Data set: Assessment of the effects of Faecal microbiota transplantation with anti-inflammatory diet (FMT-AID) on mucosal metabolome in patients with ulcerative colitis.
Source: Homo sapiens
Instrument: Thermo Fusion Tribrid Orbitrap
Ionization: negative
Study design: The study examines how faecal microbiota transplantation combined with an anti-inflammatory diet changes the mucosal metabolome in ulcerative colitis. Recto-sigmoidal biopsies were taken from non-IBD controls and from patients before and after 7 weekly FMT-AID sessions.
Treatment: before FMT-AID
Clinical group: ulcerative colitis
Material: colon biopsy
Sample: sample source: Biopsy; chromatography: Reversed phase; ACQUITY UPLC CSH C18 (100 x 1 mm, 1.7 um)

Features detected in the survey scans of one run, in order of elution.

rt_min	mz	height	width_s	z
5.13	322.141	2.8e4	14	-
5.13	562.227	1.9e4	9	-
5.13	300.016	1.2e4	9	-
5.13	341.183	8.8e3	11	-
5.13	155.071	7.0e3	9	-
5.13	277.877	6.6e3	16	-
5.16	483.219	2.7e4	11	-
5.16	627.134	2.6e4	39	1
5.16	365.884	2.0e4	171	-
5.16	392.158	1.3e4	7	-
5.16	315.168	1.2e4	18	-
5.16	461.594	1.0e4	23	-
5.16	208.934	9.0e3	52	-
5.16	150.026	8.9e3	41	-
5.16	225.017	8.1e3	50	-
5.16	139.040	6.4e3	18	-
5.19	199.025	2.5e4	7	-
5.19	251.104	1.4e4	7	-
5.19	162.934	1.2e4	34	-
5.19	590.115	1.1e4	32	-
5.19	318.167	1.0e4	7	-
5.19	612.122	9.7e3	34	-
5.19	385.209	9.5e3	7	-
5.19	291.865	8.0e3	50	-
5.19	421.884	7.6e3	41	-
5.19	148.939	7.1e3	16	-
5.19	121.944	6.4e3	32	-
5.22	288.157	1.2e5	12	1
5.22	176.039	8.8e4	11	-
5.22	619.249	2.5e4	14	-
5.22	583.274	2.0e4	11	-
5.22	449.179	1.7e4	7	-
5.22	485.310	1.7e4	9	-
5.22	610.092	1.1e4	43	-
5.22	139.015	7.0e3	9	-
5.25	364.153	7.7e4	9	-
5.25	482.216	6.3e4	7	-
5.25	296.125	4.5e4	7	-
5.25	146.923	3.3e4	78	-
5.25	744.427	2.9e4	7	-
